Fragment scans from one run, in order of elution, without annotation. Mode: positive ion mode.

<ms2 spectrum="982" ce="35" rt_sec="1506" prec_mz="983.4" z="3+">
<mz_array>679.9 723.9 772.5 791.4 805.3 816.2 832.2 835.4 843.1 868.1 869.0 870.5 902.9 906.7 934.3 964.1 965.1 1019.0 1158.3 1224.4 1305.0 1305.7</mz_array>
<intensity_array>61 24 100 18 18 19 43 17 18 23 41 63 18 18 20 19 73 17 37 22 84 21</intensity_array>
</ms2>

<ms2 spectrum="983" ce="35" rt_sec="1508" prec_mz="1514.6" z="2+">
<mz_array>644.0 721.7 1214.9 1238.6 1239.6 1273.5 1305.0 1335.2 1374.6 1385.3 1386.0 1425.4 1433.8 1448.0 1474.1 1495.6 1496.3</mz_array>
<intensity_array>4 4 3 4 5 5 18 6 4 3 12 4 4 3 100 8 12</intensity_array>
</ms2>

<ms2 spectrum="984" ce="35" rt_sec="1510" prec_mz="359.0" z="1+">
<mz_array>175.2 187.1 245.2 254.2 265.0 269.0 270.0 284.2 288.3 300.9 313.1 314.3 315.1 318.1 323.0 324.2 330.8 339.1 340.4 341.1 342.2 358.9</mz_array>
<intensity_array>4 3 4 4 7 4 3 3 3 3 5 3 4 4 9 6 3 4 26 100 6 7</intensity_array>
</ms2>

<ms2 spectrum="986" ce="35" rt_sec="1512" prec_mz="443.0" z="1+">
<mz_array>155.9 178.1 200.0 232.0 234.0 264.9 266.0 323.0 336.0 349.1 397.1 399.1 406.6 407.4 410.0 413.1 423.1 424.2 425.0 426.1 442.7</mz_array>
<intensity_array>4 3 37 11 3 32 100 15 12 4 4 5 3 3 10 3 4 25 35 50 4</intensity_array>
</ms2>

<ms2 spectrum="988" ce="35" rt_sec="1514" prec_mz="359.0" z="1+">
<mz_array>175.1 187.1 254.1 270.0 288.2 313.0 315.1 323.0 324.3 330.1 331.1 339.1 340.3 341.0 342.1 358.8</mz_array>
<intensity_array>4 15 8 3 3 4 7 9 4 4 5 4 14 100 11 8</intensity_array>
</ms2>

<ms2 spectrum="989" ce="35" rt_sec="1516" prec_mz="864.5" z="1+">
<mz_array>664.5 690.6 708.4 749.8 760.5 802.5 803.7 804.5 820.5 828.4 834.6 846.5 847.6</mz_array>
<intensity_array>5 5 63 3 3 9 6 43 28 9 6 100 7</intensity_array>
</ms2>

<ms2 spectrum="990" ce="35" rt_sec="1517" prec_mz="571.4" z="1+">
<mz_array>212.1 255.2 272.2 354.3 368.2 385.3 456.7 457.9 477.0 477.8 511.5 527.0 535.0 536.2 539.0 540.0 541.4 551.0 552.8 553.6 554.4 561.8</mz_array>
<intensity_array>12 56 20 9 14 8 11 11 9 10 8 7 21 10 8 7 20 12 81 100 33 14</intensity_array>
</ms2>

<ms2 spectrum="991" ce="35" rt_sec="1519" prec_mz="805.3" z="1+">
<mz_array>533.6 534.5 565.4 672.1 690.7 708.6 742.5 744.6 745.5 751.4 759.1 760.5 761.5 762.6 768.8 769.6 774.8 775.7 784.5 785.5 786.6 787.4</mz_array>
<intensity_array>7 7 9 8 28 7 8 17 14 7 7 40 36 15 18 7 18 7 25 10 81 100</intensity_array>
</ms2>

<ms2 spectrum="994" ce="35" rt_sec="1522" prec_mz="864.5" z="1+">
<mz_array>664.5 690.5 708.5 802.5 803.7 804.5 820.5 828.6 834.5 846.5 847.5</mz_array>
<intensity_array>5 5 69 9 6 46 30 5 5 100 6</intensity_array>
</ms2>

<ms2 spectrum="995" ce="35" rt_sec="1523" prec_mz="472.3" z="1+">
<mz_array>140.1 158.1 175.1 212.1 255.1 272.1 280.2 426.2 436.2 437.2 442.3 454.2 455.3 462.8</mz_array>
<intensity_array>6 9 16 13 100 37 5 3 5 3 16 28 9 5</intensity_array>
</ms2>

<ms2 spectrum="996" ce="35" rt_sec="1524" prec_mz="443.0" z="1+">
<mz_array>156.0 200.0 232.0 255.3 265.1 266.0 323.1 336.1 407.0 409.9 412.4 413.6 421.8 423.1 424.1 425.0 426.1 427.2 428.2 433.1 433.9 434.9</mz_array>
<intensity_array>5 38 11 8 31 100 15 12 6 8 14 14 10 5 16 41 47 5 5 13 12 15</intensity_array>
</ms2>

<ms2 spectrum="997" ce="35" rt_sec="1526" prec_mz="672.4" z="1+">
<mz_array>255.0 270.1 272.3 368.4 383.1 385.3 472.3 558.0 593.5 610.3 626.1 627.9 628.5 635.2 636.2 637.3 642.3 652.0 653.3 653.9 654.5 655.5</mz_array>
<intensity_array>42 7 11 7 5 6 5 7 6 5 5 16 100 5 7 9 10 6 7 20 43 20</intensity_array>
</ms2>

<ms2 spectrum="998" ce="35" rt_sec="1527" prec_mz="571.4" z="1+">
<mz_array>175.1 212.1 255.1 272.2 354.2 368.2 385.2 454.3 456.9 458.1 478.0 529.2 535.1 536.3 540.9 541.6 549.6 551.8 552.8 553.4 554.3 561.9</mz_array>
<intensity_array>5 10 65 21 9 14 6 7 5 7 6 5 16 9 5 15 7 8 26 100 32 14</intensity_array>
</ms2>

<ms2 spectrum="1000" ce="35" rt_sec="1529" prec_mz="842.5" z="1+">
<mz_array>254.1 255.2 272.2 353.1 368.3 383.0 385.3 422.2 436.1 454.2 472.3 508.3 535.2 553.3 571.4 672.4 780.5 798.5 807.6 812.6 824.5 825.5</mz_array>
<intensity_array>5 13 15 9 7 5 8 6 47 20 12 6 27 22 13 6 11 71 6 21 100 14</intensity_array>
</ms2>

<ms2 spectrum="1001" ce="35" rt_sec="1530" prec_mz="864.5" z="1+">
<mz_array>664.4 690.6 708.4 802.5 803.9 804.6 820.5 828.5 834.6 846.5 847.6</mz_array>
<intensity_array>5 4 65 7 8 41 30 6 4 100 7</intensity_array>
</ms2>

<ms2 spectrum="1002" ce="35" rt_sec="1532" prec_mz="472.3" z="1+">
<mz_array>140.0 158.1 175.1 212.1 230.1 254.2 255.1 272.2 280.2 385.4 393.3 426.2 427.2 436.2 437.2 439.9 442.2 453.6 454.4 455.4 463.4</mz_array>
<intensity_array>8 10 22 16 3 11 100 47 6 4 4 5 4 6 4 3 24 12 34 9 6</intensity_array>
</ms2>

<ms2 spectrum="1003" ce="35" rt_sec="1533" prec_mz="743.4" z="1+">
<mz_array>254.2 255.1 272.2 320.0 337.1 385.2 436.0 454.2 472.3 571.5 628.9 664.5 681.5 699.4 707.0 707.8 713.1 713.8 724.1 725.0 725.6 726.6</mz_array>
<intensity_array>5 24 15 21 20 5 17 11 10 8 17 5 6 52 7 9 15 7 6 48 100 15</intensity_array>
</ms2>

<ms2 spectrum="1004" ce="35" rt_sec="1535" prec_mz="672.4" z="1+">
<mz_array>255.1 270.2 272.3 368.4 382.9 385.2 472.4 557.9 571.6 577.9 593.5 619.4 628.4 635.9 636.8 637.6 638.5 642.4 652.1 653.2 654.3 655.4</mz_array>
<intensity_array>33 5 8 5 4 6 5 14 4 4 4 5 100 7 4 5 4 9 8 8 78 19</intensity_array>
</ms2>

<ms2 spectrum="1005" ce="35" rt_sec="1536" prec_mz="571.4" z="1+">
<mz_array>175.2 212.1 255.1 272.1 354.3 368.3 385.3 454.2 456.9 457.9 477.1 478.0 526.9 535.0 535.6 538.9 541.4 551.0 552.2 553.2 554.2 561.9</mz_array>
<intensity_array>4 5 41 12 5 8 5 4 5 9 7 4 5 10 8 7 15 5 13 100 26 14</intensity_array>
</ms2>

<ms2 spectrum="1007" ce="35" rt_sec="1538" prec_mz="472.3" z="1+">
<mz_array>140.1 158.2 175.0 212.2 254.6 255.2 272.1 280.3 378.7 393.3 425.4 426.2 427.3 428.2 436.1 437.2 442.3 453.4 454.2 455.2 462.9 463.9</mz_array>
<intensity_array>11 15 28 13 35 100 57 7 4 4 4 8 4 7 13 5 30 9 55 19 10 4</intensity_array>
</ms2>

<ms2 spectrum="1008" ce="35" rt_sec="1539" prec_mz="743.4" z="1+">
<mz_array>255.3 272.2 320.1 337.2 355.1 385.3 436.2 454.3 472.4 571.4 628.8 664.6 681.4 697.0 699.4 706.9 707.7 713.5 724.0 724.9 725.6 726.5</mz_array>
<intensity_array>19 9 18 15 5 6 17 14 9 5 12 6 7 5 52 6 6 12 6 34 100 16</intensity_array>
</ms2>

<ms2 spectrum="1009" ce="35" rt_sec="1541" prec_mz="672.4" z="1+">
<mz_array>212.2 254.5 255.2 270.1 272.1 368.4 385.4 557.8 571.5 593.4 611.6 626.0 628.4 635.5 636.3 637.3 642.4 652.0 653.0 654.1 654.8 655.5</mz_array>
<intensity_array>5 5 26 10 9 5 5 13 5 6 5 5 100 7 6 8 9 6 9 55 28 16</intensity_array>
</ms2>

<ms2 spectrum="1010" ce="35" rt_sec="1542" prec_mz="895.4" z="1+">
<mz_array>761.2 777.3 780.7 791.4 807.4 821.4 832.6 833.3 835.3 850.7 851.5 858.9 876.7 877.5</mz_array>
<intensity_array>4 5 6 52 5 8 3 4 8 21 100 4 15 15</intensity_array>
</ms2>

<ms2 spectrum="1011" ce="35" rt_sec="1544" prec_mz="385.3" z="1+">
<mz_array>157.1 175.1 207.0 271.1 282.2 290.9 292.0 298.2 322.1 323.3 332.3 341.1 342.1 343.9 349.2 350.2 351.2 357.2 366.3 367.1 368.1 384.9</mz_array>
<intensity_array>5 74 10 4 4 9 5 5 5 10 11 9 5 5 82 10 5 5 10 100 38 10</intensity_array>
</ms2>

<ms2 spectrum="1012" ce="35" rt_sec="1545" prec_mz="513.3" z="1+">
<mz_array>175.2 268.0 311.2 338.4 339.3 356.2 398.9 419.2 451.1 453.2 469.1 476.9 479.2 481.0 483.3 490.7 492.9 494.1 495.1 496.1 498.5 503.8</mz_array>
<intensity_array>14 18 19 9 15 8 10 12 8 19 11 13 14 9 10 9 10 18 100 85 12 16</intensity_array>
</ms2>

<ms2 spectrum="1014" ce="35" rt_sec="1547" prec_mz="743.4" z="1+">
<mz_array>255.1 272.4 320.2 337.1 385.4 436.4 454.1 472.3 571.4 628.9 664.4 681.5 696.9 699.5 701.4 707.0 708.2 713.1 722.9 724.8 725.6 726.5</mz_array>
<intensity_array>21 13 16 16 7 10 12 6 5 17 7 10 7 61 5 16 6 5 5 38 100 15</intensity_array>
</ms2>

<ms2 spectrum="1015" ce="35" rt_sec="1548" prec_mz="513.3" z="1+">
<mz_array>175.1 268.2 311.2 326.3 338.5 339.2 356.2 399.1 418.9 453.3 467.1 469.1 476.2 477.1 479.1 490.7 493.0 494.2 495.2 496.3 503.4 504.2</mz_array>
<intensity_array>16 12 19 5 5 18 9 7 9 12 9 12 6 12 9 8 11 16 100 58 7 7</intensity_array>
</ms2>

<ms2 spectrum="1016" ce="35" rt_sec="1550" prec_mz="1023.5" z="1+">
<mz_array>396.2 669.3 686.4 697.3 698.3 715.5 733.5 798.3 834.5 849.5 855.3 873.5 891.4 908.7 986.9 988.5 992.4 993.5 1003.4 1004.6 1005.4 1006.4</mz_array>
<intensity_array>3 16 100 5 3 7 14 6 4 27 5 12 7 6 15 6 6 3 4 8 20 15</intensity_array>
</ms2>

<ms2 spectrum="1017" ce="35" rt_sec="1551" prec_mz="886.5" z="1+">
<mz_array>513.4 514.5 771.9 812.6 824.4 825.3 826.3 842.5 850.1 856.0 867.7 868.5 869.5</mz_array>
<intensity_array>23 4 5 5 4 4 5 100 4 4 17 12 3</intensity_array>
</ms2>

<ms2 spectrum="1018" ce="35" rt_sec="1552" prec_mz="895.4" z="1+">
<mz_array>761.5 777.5 780.8 790.8 791.4 807.3 820.8 821.6 833.5 834.4 835.4 848.7 850.6 851.4 858.8 876.6 877.6</mz_array>
<intensity_array>4 9 5 10 28 4 3 5 5 4 10 4 25 100 4 15 14</intensity_array>
</ms2>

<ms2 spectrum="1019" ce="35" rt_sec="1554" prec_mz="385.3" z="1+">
<mz_array>157.2 158.2 175.1 207.1 291.0 298.1 322.0 323.4 332.3 339.2 340.9 342.0 343.8 349.3 350.2 355.3 357.2 364.8 366.2 367.1 368.1 384.9</mz_array>
<intensity_array>5 5 72 6 5 4 7 7 7 4 11 9 6 71 12 5 6 5 13 100 27 11</intensity_array>
</ms2>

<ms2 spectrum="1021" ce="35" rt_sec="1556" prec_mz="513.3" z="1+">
<mz_array>155.1 175.0 255.3 268.0 311.1 339.3 356.1 399.0 418.9 451.4 453.3 469.0 476.9 478.2 479.3 482.9 490.5 493.0 494.3 495.2 496.3 504.0</mz_array>
<intensity_array>6 19 6 17 19 23 9 9 10 6 17 9 12 9 14 9 8 9 16 100 74 9</intensity_array>
</ms2>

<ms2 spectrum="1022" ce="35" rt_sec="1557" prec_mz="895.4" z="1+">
<mz_array>761.3 777.4 780.7 790.7 791.5 821.4 833.4 835.4 848.7 850.5 851.4 858.6 875.7 876.7 877.5</mz_array>
<intensity_array>4 6 7 6 39 7 7 8 4 13 100 3 3 14 16</intensity_array>
</ms2>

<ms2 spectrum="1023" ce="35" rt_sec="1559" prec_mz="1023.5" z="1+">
<mz_array>628.5 669.3 686.3 697.4 715.2 716.2 733.3 798.4 816.2 849.5 873.3 891.5 908.7 976.7 986.7 988.4 993.5 1002.5 1004.2 1005.3 1006.5</mz_array>
<intensity_array>3 26 100 6 6 3 14 7 6 30 12 8 10 4 4 6 7 8 6 24 17</intensity_array>
</ms2>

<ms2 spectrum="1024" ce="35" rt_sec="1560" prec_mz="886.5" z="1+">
<mz_array>496.4 513.4 514.4 771.8 772.6 812.5 824.4 825.6 826.5 842.5 850.1 867.7 868.5 869.5</mz_array>
<intensity_array>3 100 22 5 3 5 5 6 4 98 7 16 11 4</intensity_array>
</ms2>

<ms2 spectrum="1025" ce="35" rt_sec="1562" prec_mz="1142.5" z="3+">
<mz_array>513.3 514.4 805.4 1043.7 1049.1 1049.9 1104.5 1124.3 1190.1 1309.6 1310.5 1311.4 1317.4 1318.3 1318.9 1346.3 1390.1 1390.8 1425.0 1447.9 1456.5 1457.4</mz_array>
<intensity_array>45 13 8 12 15 100 5 5 5 13 62 41 26 18 5 7 16 5 5 6 52 45</intensity_array>
</ms2>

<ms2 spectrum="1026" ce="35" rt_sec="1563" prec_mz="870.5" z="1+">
<mz_array>581.3 755.9 780.4 808.4 817.1 824.5 825.5 826.5 833.7 835.7 838.0 839.3 840.3 847.7 849.8 850.5 851.2 851.9 852.8</mz_array>
<intensity_array>4 19 4 5 4 100 4 10 7 3 3 7 7 4 6 3 3 28 14</intensity_array>
</ms2>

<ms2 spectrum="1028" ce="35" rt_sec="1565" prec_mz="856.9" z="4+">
<mz_array>513.4 647.4 783.1 787.0 787.6 788.7 805.4 874.3 879.1 898.1 926.4 927.2 950.7 971.5 974.0 974.7 1049.8 1054.4 1055.2</mz_array>
<intensity_array>10 3 6 7 100 3 6 18 6 11 3 20 16 3 4 5 15 4 4</intensity_array>
</ms2>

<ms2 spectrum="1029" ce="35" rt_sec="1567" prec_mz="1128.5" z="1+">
<mz_array>513.3 999.6 1109.9 1110.6 1111.5</mz_array>
<intensity_array>100 5 5 67 4</intensity_array>
</ms2>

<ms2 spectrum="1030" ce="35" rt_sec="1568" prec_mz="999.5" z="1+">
<mz_array>513.3 981.9 982.6</mz_array>
<intensity_array>100 9 23</intensity_array>
</ms2>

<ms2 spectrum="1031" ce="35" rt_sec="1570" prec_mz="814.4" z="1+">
<mz_array>513.3 628.4</mz_array>
<intensity_array>100 4</intensity_array>
</ms2>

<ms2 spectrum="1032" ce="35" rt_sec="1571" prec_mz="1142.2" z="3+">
<mz_array>513.4 514.4 805.3 974.5 1043.9 1049.4 1050.0 1104.7 1302.5 1310.9 1311.9 1317.5 1318.3 1346.2 1347.0 1389.9 1390.6 1425.5 1448.6 1456.9 1457.8 1461.3</mz_array>
<intensity_array>48 10 9 5 11 34 88 12 5 100 22 20 30 6 11 18 9 10 7 84 21 5</intensity_array>
</ms2>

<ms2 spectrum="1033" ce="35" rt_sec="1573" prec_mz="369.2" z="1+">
<mz_array>168.9 199.1 201.0 208.1 213.2 222.2 227.1 240.3 271.2 272.2 280.1 281.0 298.1 300.1 323.1 325.2 328.1 333.0 341.1 350.2 351.1 352.1</mz_array>
<intensity_array>20 5 34 7 5 6 45 4 14 7 17 5 79 17 7 8 4 4 99 47 100 14</intensity_array>
</ms2>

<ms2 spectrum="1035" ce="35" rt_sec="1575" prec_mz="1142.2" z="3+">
<mz_array>513.3 514.4 805.3 1043.9 1049.8 1104.8 1123.5 1308.8 1309.7 1310.6 1311.3 1317.5 1318.2 1346.4 1389.5 1390.3 1425.9 1447.9 1456.0 1456.9 1457.9 1460.7</mz_array>
<intensity_array>51 8 8 18 100 10 5 6 7 66 61 24 31 15 10 15 8 10 6 94 9 5</intensity_array>
</ms2>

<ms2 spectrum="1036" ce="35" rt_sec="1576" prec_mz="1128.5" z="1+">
<mz_array>513.4 999.7 1110.0 1110.6 1111.5</mz_array>
<intensity_array>100 4 8 70 3</intensity_array>
</ms2>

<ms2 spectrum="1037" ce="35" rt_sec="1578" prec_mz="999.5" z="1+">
<mz_array>513.3 981.4 982.6</mz_array>
<intensity_array>100 5 27</intensity_array>
</ms2>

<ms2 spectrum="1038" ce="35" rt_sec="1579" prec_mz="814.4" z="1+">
<mz_array>513.3 628.4 796.1</mz_array>
<intensity_array>100 4 5</intensity_array>
</ms2>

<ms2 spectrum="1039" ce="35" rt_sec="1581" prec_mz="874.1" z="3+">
<mz_array>513.4 514.4 759.8 811.7 814.4 843.4 844.4 855.0 856.0 856.8 903.9 999.6 1037.2 1045.5 1046.2 1046.9 1053.7 1054.8 1055.6 1104.8 1128.6 1236.5</mz_array>
<intensity_array>62 12 4 5 8 5 8 4 9 4 4 4 5 6 15 5 5 100 18 10 5 4</intensity_array>
</ms2>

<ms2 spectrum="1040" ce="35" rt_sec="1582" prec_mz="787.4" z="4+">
<mz_array>298.1 369.0 509.2 513.4 514.4 716.4 769.3 770.2 868.4 873.4 874.1 874.8 878.9 879.7 898.2 927.0 927.8 950.8 974.4 975.1 1054.5 1055.2</mz_array>
<intensity_array>10 12 10 64 16 9 14 20 9 15 52 100 36 22 23 26 10 12 30 19 23 30</intensity_array>
</ms2>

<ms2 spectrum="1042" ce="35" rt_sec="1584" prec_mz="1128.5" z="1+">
<mz_array>513.4 999.5 1110.6 1111.5</mz_array>
<intensity_array>100 7 78 3</intensity_array>
</ms2>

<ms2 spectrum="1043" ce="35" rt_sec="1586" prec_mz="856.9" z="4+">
<mz_array>513.4 742.7 783.2 787.7 805.3 820.7 838.5 839.5 874.5 879.0 898.3 927.1 950.8 971.8 974.5 1049.9 1054.7</mz_array>
<intensity_array>11 3 9 100 6 3 10 5 21 6 12 22 16 4 12 17 5</intensity_array>
</ms2>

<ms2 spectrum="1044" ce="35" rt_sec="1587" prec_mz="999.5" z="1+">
<mz_array>496.3 513.4 628.4 980.7 981.8 982.5</mz_array>
<intensity_array>3 100 4 5 7 29</intensity_array>
</ms2>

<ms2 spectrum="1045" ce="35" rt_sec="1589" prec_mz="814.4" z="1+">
<mz_array>513.4 628.5 796.2</mz_array>
<intensity_array>100 3 7</intensity_array>
</ms2>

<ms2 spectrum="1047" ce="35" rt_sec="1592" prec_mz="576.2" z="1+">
<mz_array>199.1 227.0 298.1 395.3 413.1 433.2 442.2 459.3 461.1 462.0 479.2 487.3 504.3 530.1 531.5 539.9 548.2 556.2 557.6 558.3 559.0 566.9</mz_array>
<intensity_array>16 30 63 16 64 20 19 17 37 17 16 17 24 22 32 31 47 15 100 88 39 15</intensity_array>
</ms2>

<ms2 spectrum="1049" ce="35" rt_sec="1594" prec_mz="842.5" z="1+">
<mz_array>255.1 272.2 353.1 368.3 385.3 436.1 454.1 472.2 482.2 508.3 535.3 553.4 571.4 672.5 780.4 798.6 806.6 807.6 812.4 824.0 824.6 825.6</mz_array>
<intensity_array>13 15 10 6 7 55 17 12 6 7 25 23 10 7 8 70 9 8 24 30 100 20</intensity_array>
</ms2>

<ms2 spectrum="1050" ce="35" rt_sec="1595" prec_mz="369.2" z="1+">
<mz_array>169.0 201.1 208.1 213.2 227.2 240.0 271.1 272.2 280.2 281.2 282.1 298.1 300.1 323.0 325.1 328.0 332.8 341.1 350.2 351.1 352.2 368.8</mz_array>
<intensity_array>13 19 7 6 22 4 15 5 10 8 4 38 12 5 11 5 4 68 38 100 12 4</intensity_array>
</ms2>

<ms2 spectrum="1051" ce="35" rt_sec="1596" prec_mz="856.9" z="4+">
<mz_array>513.4 743.0 783.4 787.6 788.9 805.3 812.3 837.8 838.7 839.6 874.5 879.0 898.0 927.1 950.7 971.7 974.5 1049.8 1054.9</mz_array>
<intensity_array>11 5 4 100 6 10 3 4 14 5 13 8 11 30 15 6 10 10 6</intensity_array>
</ms2>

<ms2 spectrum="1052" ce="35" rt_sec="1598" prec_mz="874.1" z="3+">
<mz_array>513.4 514.4 759.7 802.8 807.5 811.6 814.5 838.5 843.3 844.4 855.2 856.0 856.7 904.0 997.4 999.5 1045.9 1046.6 1054.7 1055.6 1104.9 1236.8</mz_array>
<intensity_array>58 10 9 6 4 4 6 4 8 14 7 14 7 4 4 5 15 12 100 19 7 4</intensity_array>
</ms2>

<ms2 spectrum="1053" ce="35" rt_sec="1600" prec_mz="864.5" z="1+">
<mz_array>410.3 664.6 690.4 708.5 749.9 760.3 786.7 794.8 802.5 803.5 804.5 805.7 820.0 820.7 822.7 828.0 828.6 834.6 845.8 846.5 847.4</mz_array>
<intensity_array>3 4 4 65 5 5 3 17 8 3 52 4 9 21 3 7 6 7 19 100 8</intensity_array>
</ms2>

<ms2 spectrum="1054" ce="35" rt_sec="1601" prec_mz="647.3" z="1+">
<mz_array>227.0 298.2 369.2 421.2 484.3 504.3 510.9 514.0 531.1 532.1 532.9 550.4 553.8 558.2 576.3 602.6 610.4 611.2 619.3 626.9 628.2 629.2</mz_array>
<intensity_array>12 20 18 16 27 7 8 6 11 15 19 7 6 7 6 19 11 14 14 8 19 100</intensity_array>
</ms2>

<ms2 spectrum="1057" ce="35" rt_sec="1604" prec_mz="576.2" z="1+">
<mz_array>199.1 227.1 298.1 413.3 442.1 459.3 461.3 462.1 479.2 482.3 487.1 504.2 530.0 531.2 532.2 533.2 539.9 548.1 557.7 558.4 559.4 566.6</mz_array>
<intensity_array>10 36 63 31 11 12 36 12 11 14 20 21 17 32 11 11 24 30 79 100 12 10</intensity_array>
</ms2>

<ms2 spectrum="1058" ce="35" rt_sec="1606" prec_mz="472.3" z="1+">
<mz_array>140.1 158.0 175.2 212.2 230.1 254.2 255.2 272.2 358.1 379.0 385.2 426.0 427.1 428.0 435.8 436.5 442.3 444.7 453.3 454.1 455.0 462.8</mz_array>
<intensity_array>9 9 22 15 7 10 100 43 6 7 6 14 8 10 12 7 34 5 18 92 32 10</intensity_array>
</ms2>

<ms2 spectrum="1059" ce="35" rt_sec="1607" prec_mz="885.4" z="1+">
<mz_array>513.4 770.7 848.9 866.7 867.7</mz_array>
<intensity_array>100 6 3 9 6</intensity_array>
</ms2>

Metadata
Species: Homo sapiens
Instrument: Thermo LTQ XL
Study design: In-gel proteomic characterization of pooled exercise-induced sweat to deepen coverage of the sweat protein content. Pooled sweat was separated on two SDS-PAGE gels with different loading (peptide-based vs protein-based), and gel slices were analysed.
Sample: fraction: gel slice 7; method: gel loaded with 175ug_Peptide; treatment: exercise on treadmill; material: sweat; chromatography: Reversed phase; Easy-Spray PepMap 50µm x 150µm, 100Å, 2µm
Data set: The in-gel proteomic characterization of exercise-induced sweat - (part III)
